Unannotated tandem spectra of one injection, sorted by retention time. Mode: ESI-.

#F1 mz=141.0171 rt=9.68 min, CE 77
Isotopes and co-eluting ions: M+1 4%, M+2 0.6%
very strong (over 60%) | 59.014

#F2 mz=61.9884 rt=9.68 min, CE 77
very strong (over 60%) | 61.988
medium (5 to 25%) | 45.994

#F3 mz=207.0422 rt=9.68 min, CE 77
very strong (over 60%) | 61.988
medium (5 to 25%) | 65.919 76.032 122.064

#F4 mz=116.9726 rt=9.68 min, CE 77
very strong (over 60%) | 59.014 99.926
strong (25 to 60%) | 73.030 74.895

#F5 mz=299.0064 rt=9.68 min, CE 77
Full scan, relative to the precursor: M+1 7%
very strong (over 60%) | 59.014 217.002
strong (25 to 60%) | 174.993 192.953

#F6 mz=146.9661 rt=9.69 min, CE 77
very strong (over 60%) | 61.988
weak (up to 5%) | 45.994

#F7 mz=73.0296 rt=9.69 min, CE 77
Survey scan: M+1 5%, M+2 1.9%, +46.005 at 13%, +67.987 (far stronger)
very strong (over 60%) | 73.030
medium (5 to 25%) | 63.980

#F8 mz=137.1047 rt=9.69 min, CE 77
very strong (over 60%) | 137.105
medium (5 to 25%) | 64.724 94.981 100.442 117.715

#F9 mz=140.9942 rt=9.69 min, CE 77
very strong (over 60%) | 59.014

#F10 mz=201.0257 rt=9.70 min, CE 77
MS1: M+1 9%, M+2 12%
very strong (over 60%) | 59.014
medium (5 to 25%) | 157.037
weak (up to 5%) | 201.026

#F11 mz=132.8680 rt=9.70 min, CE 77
very strong (over 60%) | 132.868
weak (up to 5%) | 50.250 67.797 102.377

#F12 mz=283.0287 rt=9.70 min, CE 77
very strong (over 60%) | 59.014 201.026
strong (25 to 60%) | 79.032
medium (5 to 25%) | 61.039 192.064 275.234

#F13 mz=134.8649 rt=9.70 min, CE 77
very strong (over 60%) | 134.866
weak (up to 5%) | 65.795 106.902

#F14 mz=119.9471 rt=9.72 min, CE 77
very strong (over 60%) | 61.988
medium (5 to 25%) | 40.581 44.388 55.139
weak (up to 5%) | 59.149 78.253 103.170

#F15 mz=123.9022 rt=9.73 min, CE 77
very strong (over 60%) | 123.902
medium (5 to 25%) | 52.385 62.578 94.030 107.919

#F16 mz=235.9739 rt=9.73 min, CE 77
very strong (over 60%) | 59.014
strong (25 to 60%) | 55.985
medium (5 to 25%) | 69.958 95.096

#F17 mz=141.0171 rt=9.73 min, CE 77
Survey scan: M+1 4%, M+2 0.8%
very strong (over 60%) | 59.014

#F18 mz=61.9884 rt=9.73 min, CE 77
very strong (over 60%) | 61.988
medium (5 to 25%) | 45.994

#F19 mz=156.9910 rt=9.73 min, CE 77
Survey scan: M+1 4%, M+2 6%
very strong (over 60%) | 59.014
weak (up to 5%) | 102.001 121.875

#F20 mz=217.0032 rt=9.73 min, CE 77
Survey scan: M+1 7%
very strong (over 60%) | 59.014
strong (25 to 60%) | 174.992
medium (5 to 25%) | 217.003
weak (up to 5%) | 50.618 55.094 68.724 84.838 103.560 141.363

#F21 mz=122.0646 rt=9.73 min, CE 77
very strong (over 60%) | 76.032
strong (25 to 60%) | 61.989
medium (5 to 25%) | 65.922 122.065

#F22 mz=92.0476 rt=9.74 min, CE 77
very strong (over 60%) | 92.048
medium (5 to 25%) | 65.015 75.931

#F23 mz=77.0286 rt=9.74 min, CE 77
very strong (over 60%) | 77.029
weak (up to 5%) | 55.569 56.215

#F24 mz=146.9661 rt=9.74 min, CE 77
very strong (over 60%) | 61.988
weak (up to 5%) | 45.994

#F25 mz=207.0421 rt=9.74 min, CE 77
very strong (over 60%) | 61.988
medium (5 to 25%) | 61.673 69.728 71.722 137.635 162.995

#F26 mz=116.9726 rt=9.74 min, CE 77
very strong (over 60%) | 99.926
strong (25 to 60%) | 59.014 73.030 91.051

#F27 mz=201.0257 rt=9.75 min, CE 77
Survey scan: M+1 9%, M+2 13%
very strong (over 60%) | 59.014
medium (5 to 25%) | 157.036 201.025

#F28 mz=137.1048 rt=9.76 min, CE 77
very strong (over 60%) | 137.105
medium (5 to 25%) | 40.663 45.818 50.621 50.728 55.186 62.637 90.097 114.713

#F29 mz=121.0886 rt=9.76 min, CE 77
very strong (over 60%) | 121.089
medium (5 to 25%) | 48.617 85.612

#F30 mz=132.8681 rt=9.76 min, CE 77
very strong (over 60%) | 132.868
weak (up to 5%) | 47.436 51.310 82.570 93.382 105.356

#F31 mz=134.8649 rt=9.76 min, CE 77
very strong (over 60%) | 134.866
weak (up to 5%) | 40.821 58.261 59.571 65.989

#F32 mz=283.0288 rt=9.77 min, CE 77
very strong (over 60%) | 59.014
strong (25 to 60%) | 201.026
medium (5 to 25%) | 71.456 118.247 147.787 229.554 237.306

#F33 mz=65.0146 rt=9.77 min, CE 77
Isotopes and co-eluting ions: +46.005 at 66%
very strong (over 60%) | 65.015
medium (5 to 25%) | 55.859

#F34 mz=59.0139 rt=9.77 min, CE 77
very strong (over 60%) | 59.014
strong (25 to 60%) | 47.830

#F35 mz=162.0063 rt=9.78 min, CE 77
very strong (over 60%) | 61.988
medium (5 to 25%) | 80.220 80.345 80.615 83.871 114.392

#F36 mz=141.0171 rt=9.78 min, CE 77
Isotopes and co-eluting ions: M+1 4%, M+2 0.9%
very strong (over 60%) | 59.014

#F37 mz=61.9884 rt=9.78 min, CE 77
very strong (over 60%) | 61.988
medium (5 to 25%) | 45.994

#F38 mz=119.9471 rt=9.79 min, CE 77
very strong (over 60%) | 61.989
weak (up to 5%) | 50.487 58.519 73.122 91.376

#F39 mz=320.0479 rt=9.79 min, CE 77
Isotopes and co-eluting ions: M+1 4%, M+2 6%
very strong (over 60%) | 54.791 61.988 68.222 76.547 106.600 159.349

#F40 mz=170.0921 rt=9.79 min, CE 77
very strong (over 60%) | 153.066
strong (25 to 60%) | 40.963 44.586 46.463 56.329 86.872 93.379

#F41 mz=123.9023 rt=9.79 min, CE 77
very strong (over 60%) | 123.902
medium (5 to 25%) | 50.875 103.604 106.813

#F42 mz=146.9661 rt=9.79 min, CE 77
very strong (over 60%) | 61.988
weak (up to 5%) | 45.994

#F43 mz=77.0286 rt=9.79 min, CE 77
very strong (over 60%) | 77.029
weak (up to 5%) | 51.105 62.870

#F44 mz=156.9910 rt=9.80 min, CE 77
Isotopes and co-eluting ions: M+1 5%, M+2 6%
very strong (over 60%) | 59.014
weak (up to 5%) | 130.097

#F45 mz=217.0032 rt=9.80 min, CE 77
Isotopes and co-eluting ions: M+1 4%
very strong (over 60%) | 59.014
strong (25 to 60%) | 174.993
medium (5 to 25%) | 217.003
weak (up to 5%) | 107.145

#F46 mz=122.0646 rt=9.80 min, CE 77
very strong (over 60%) | 76.032
strong (25 to 60%) | 61.988
medium (5 to 25%) | 53.973 69.933 92.083 94.030 95.985 122.065

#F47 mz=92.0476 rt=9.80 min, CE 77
very strong (over 60%) | 92.048
medium (5 to 25%) | 49.059 65.015

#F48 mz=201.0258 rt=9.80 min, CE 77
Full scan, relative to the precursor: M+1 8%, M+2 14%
very strong (over 60%) | 59.014
medium (5 to 25%) | 157.036 201.026

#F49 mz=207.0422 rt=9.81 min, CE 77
very strong (over 60%) | 61.988
medium (5 to 25%) | 53.666 109.932 110.291 111.807 117.633 128.656 141.745 202.814

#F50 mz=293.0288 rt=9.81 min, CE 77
very strong (over 60%) | 221.155
strong (25 to 60%) | 220.148 236.106
medium (5 to 25%) | 226.956 273.822 274.879

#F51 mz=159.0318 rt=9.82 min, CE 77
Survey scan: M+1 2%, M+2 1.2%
very strong (over 60%) | 77.029
medium (5 to 25%) | 59.014 61.989 99.926 116.929
weak (up to 5%) | 107.915

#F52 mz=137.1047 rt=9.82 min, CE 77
very strong (over 60%) | 137.105
medium (5 to 25%) | 93.046 106.974

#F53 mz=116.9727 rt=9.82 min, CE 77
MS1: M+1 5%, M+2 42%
very strong (over 60%) | 99.926
strong (25 to 60%) | 73.030 80.962

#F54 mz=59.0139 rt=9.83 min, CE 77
very strong (over 60%) | 59.014

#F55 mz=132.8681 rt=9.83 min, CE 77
very strong (over 60%) | 132.868
medium (5 to 25%) | 41.373
weak (up to 5%) | 45.709 111.504

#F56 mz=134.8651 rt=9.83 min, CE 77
very strong (over 60%) | 134.866
weak (up to 5%) | 47.996 90.810

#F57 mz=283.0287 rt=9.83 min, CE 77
very strong (over 60%) | 59.014
strong (25 to 60%) | 80.062 83.955 201.026

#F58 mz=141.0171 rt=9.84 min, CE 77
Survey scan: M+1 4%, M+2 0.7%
very strong (over 60%) | 59.014

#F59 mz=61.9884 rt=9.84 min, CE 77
very strong (over 60%) | 61.989
medium (5 to 25%) | 45.994

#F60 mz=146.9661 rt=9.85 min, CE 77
very strong (over 60%) | 61.988
weak (up to 5%) | 45.994

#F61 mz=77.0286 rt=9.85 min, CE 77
very strong (over 60%) | 77.029
weak (up to 5%) | 40.020 48.300 50.178 53.814 65.776 70.302

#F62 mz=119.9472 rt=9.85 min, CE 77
very strong (over 60%) | 61.988
medium (5 to 25%) | 61.702 83.457
weak (up to 5%) | 63.212 73.993 93.484

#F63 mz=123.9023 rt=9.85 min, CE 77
very strong (over 60%) | 123.902
medium (5 to 25%) | 52.005 66.035 113.137

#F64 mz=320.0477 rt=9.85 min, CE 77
very strong (over 60%) | 61.989 63.534 166.180

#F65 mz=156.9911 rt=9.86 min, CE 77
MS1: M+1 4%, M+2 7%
very strong (over 60%) | 59.014
weak (up to 5%) | 40.031 87.062 144.091

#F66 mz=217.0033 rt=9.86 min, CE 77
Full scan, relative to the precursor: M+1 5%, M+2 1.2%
very strong (over 60%) | 59.014
strong (25 to 60%) | 174.993
medium (5 to 25%) | 217.004
weak (up to 5%) | 52.453 110.365 112.732

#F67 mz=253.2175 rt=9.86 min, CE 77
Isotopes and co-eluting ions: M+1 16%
very strong (over 60%) | 253.218
medium (5 to 25%) | 247.280

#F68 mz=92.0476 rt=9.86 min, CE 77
very strong (over 60%) | 92.048
medium (5 to 25%) | 55.318 65.015 67.811

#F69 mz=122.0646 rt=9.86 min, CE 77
very strong (over 60%) | 61.988 76.032
strong (25 to 60%) | 122.065
medium (5 to 25%) | 70.989 89.010

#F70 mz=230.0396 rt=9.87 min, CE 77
very strong (over 60%) | 61.988
strong (25 to 60%) | 145.062
medium (5 to 25%) | 224.073 226.252

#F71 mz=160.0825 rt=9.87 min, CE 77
very strong (over 60%) | 160.082
strong (25 to 60%) | 98.062 103.957 143.056
medium (5 to 25%) | 103.066

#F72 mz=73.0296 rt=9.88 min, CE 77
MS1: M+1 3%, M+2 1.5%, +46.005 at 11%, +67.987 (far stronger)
very strong (over 60%) | 73.030
weak (up to 5%) | 43.762

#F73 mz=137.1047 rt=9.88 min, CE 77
very strong (over 60%) | 137.105
medium (5 to 25%) | 67.013 76.971

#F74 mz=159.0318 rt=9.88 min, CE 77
very strong (over 60%) | 77.029 116.929
strong (25 to 60%) | 59.014 99.926
medium (5 to 25%) | 114.949

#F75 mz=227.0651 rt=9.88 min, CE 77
very strong (over 60%) | 145.062
strong (25 to 60%) | 127.052
medium (5 to 25%) | 210.987

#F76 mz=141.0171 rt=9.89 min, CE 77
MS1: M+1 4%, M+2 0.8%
very strong (over 60%) | 59.014

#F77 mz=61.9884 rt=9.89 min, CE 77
very strong (over 60%) | 61.988
medium (5 to 25%) | 45.994

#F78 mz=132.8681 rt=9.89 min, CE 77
very strong (over 60%) | 132.868
weak (up to 5%) | 65.727 69.138

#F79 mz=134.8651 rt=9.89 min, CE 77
very strong (over 60%) | 134.866
medium (5 to 25%) | 90.396
weak (up to 5%) | 43.762 76.285 85.861 117.765 127.261

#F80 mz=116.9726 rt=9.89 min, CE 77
very strong (over 60%) | 99.926
strong (25 to 60%) | 44.043 71.028 73.030

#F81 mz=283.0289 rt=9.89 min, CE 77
very strong (over 60%) | 59.014
strong (25 to 60%) | 201.025
medium (5 to 25%) | 52.928 59.994

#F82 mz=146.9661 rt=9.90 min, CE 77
very strong (over 60%) | 61.988
weak (up to 5%) | 45.994

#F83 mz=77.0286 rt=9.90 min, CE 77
very strong (over 60%) | 77.029
weak (up to 5%) | 54.688 59.612 67.118 67.363 69.725

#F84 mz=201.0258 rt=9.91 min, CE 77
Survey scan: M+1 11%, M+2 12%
very strong (over 60%) | 59.014
medium (5 to 25%) | 157.036 201.026

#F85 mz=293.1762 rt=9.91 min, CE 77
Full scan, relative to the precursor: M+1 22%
very strong (over 60%) | 221.155 236.106
strong (25 to 60%) | 220.146
medium (5 to 25%) | 143.921 274.880 278.212

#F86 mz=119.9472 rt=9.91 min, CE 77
very strong (over 60%) | 61.988
medium (5 to 25%) | 57.026 81.697 112.806 116.509
weak (up to 5%) | 46.253

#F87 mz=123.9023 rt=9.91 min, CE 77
very strong (over 60%) | 123.902
medium (5 to 25%) | 48.064 49.780 49.941 53.713 62.399 95.650

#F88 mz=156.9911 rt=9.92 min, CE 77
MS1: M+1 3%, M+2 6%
very strong (over 60%) | 59.014
weak (up to 5%) | 41.991

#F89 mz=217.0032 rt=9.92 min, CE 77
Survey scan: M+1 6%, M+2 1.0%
very strong (over 60%) | 59.014
medium (5 to 25%) | 174.993 217.003
weak (up to 5%) | 86.923 184.890

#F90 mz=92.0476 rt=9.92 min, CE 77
very strong (over 60%) | 92.048
medium (5 to 25%) | 50.688 60.823 67.189 70.257 76.992 78.182

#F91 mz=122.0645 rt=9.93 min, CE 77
very strong (over 60%) | 61.988 76.032
strong (25 to 60%) | 122.065
medium (5 to 25%) | 46.996

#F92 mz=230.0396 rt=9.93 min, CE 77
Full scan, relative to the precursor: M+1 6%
very strong (over 60%) | 61.989
medium (5 to 25%) | 63.995 115.997 145.063

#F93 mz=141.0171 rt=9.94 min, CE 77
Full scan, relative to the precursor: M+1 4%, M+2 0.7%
very strong (over 60%) | 59.014

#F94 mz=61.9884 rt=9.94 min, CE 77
very strong (over 60%) | 61.988
medium (5 to 25%) | 45.994

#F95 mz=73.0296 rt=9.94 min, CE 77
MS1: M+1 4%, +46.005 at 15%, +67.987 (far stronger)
very strong (over 60%) | 73.030
medium (5 to 25%) | 45.851

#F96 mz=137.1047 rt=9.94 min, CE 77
very strong (over 60%) | 137.105
medium (5 to 25%) | 103.903 112.073

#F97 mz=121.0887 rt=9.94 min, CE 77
very strong (over 60%) | 121.089
medium (5 to 25%) | 87.262

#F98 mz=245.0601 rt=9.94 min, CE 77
very strong (over 60%) | 160.083
strong (25 to 60%) | 61.989
medium (5 to 25%) | 99.120 138.104

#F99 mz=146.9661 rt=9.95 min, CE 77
very strong (over 60%) | 61.988
weak (up to 5%) | 45.994

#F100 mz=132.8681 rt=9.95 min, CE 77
very strong (over 60%) | 132.868
weak (up to 5%) | 43.978 64.635 67.044 85.803

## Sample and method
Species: Escherichia coli
MS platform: Thermo Orbitrap Exploris 240
Preparation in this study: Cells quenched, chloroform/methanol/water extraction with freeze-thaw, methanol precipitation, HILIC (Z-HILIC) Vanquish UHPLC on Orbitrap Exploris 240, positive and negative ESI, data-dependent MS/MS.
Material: bacterial cell pellet
Dose: 4x MIC
Time: 0 h
Strain: clinical isolate
Project: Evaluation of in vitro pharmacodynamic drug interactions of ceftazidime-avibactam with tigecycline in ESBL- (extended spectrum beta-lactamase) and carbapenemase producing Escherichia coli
